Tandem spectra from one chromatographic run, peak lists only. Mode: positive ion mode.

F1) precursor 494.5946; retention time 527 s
strong (>30%): 462.337 453.329 440.329 433.336 423.216 412.220 403.314 385.179 365.230 333.264 330.244 290.104 270.323 227.229 217.084 213.070 175.150 159.111

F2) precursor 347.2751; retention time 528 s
strong (>30%): 345.239 344.151 308.259 304.243 303.227 302.697 287.058 285.213 283.206 261.106 251.199 235.210 230.146 222.983 177.094 166.920 162.828 107.083

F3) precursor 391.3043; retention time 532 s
strong (>30%): 389.240 370.766 370.276 364.200 349.232 348.276 330.729 322.241 321.275 258.066 251.158 251.048 207.130 185.026 149.025

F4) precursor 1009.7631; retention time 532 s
strong (>30%): 685.433 347.253
medium (5-30%): 883.543 823.022 793.015 687.445 686.437 628.149 461.387 362.930 359.082 350.680 349.248 348.257 348.217 347.322 272.982 238.171

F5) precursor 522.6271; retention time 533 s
strong (>30%): 520.365 490.742 483.348 482.355 444.382 430.843 331.838 271.277 225.112

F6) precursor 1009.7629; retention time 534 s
strong (>30%): 685.435 347.255
medium (5-30%): 1007.727 960.519 956.114 938.051 879.078 784.280 687.456 686.440 642.861 505.266 463.173 430.905 363.995 349.264 348.262 311.914

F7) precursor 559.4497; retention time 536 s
strong (>30%): 553.273 531.263 526.836 458.783 398.230 352.901 347.261 325.164 313.094 279.231 262.139 258.901 251.250 226.949 223.027 162.105 149.015
medium (5-30%): 235.131

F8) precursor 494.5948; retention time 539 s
strong (>30%): 460.285 456.245 384.672 349.175 303.228 288.920 281.026 263.139 226.949 216.061 194.998 169.050 166.091 164.825
medium (5-30%): 491.305 242.286 197.150 186.111

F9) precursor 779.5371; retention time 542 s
strong (>30%): 777.478 511.283 509.266 325.234 226.949
medium (5-30%): 512.286 510.280 497.323 469.318 430.913 402.197 394.226 358.212 347.249 347.218 343.254 313.267 202.111

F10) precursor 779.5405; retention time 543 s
strong (>30%): 777.472 511.287 509.267 497.311
medium (5-30%): 776.524 776.472 755.649 512.295 510.282 453.491 431.288 399.214 395.229 347.254 313.275 309.243 226.944 95.087

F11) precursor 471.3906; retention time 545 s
strong (>30%): 469.554 469.324 468.546 467.539 466.534 463.323 425.401 398.730 372.254 363.171 352.138 319.162 242.280 233.178 207.136 133.068 123.083
medium (5-30%): 408.318

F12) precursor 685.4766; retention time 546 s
strong (>30%): 683.417 682.500 682.412 679.532 675.226 613.376 508.395 507.394 431.178 389.057 363.249 357.248 348.261 347.253 333.141 296.201 158.960 142.939

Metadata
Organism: Cyanobacteria
MS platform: maXis
Study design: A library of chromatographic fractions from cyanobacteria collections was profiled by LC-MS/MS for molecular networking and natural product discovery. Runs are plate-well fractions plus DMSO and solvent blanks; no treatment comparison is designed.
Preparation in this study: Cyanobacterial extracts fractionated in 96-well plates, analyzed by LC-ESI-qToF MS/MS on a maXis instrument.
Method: LC-ESI-qToF MS/MS, maXis
Data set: Cyanobacteria
Accession: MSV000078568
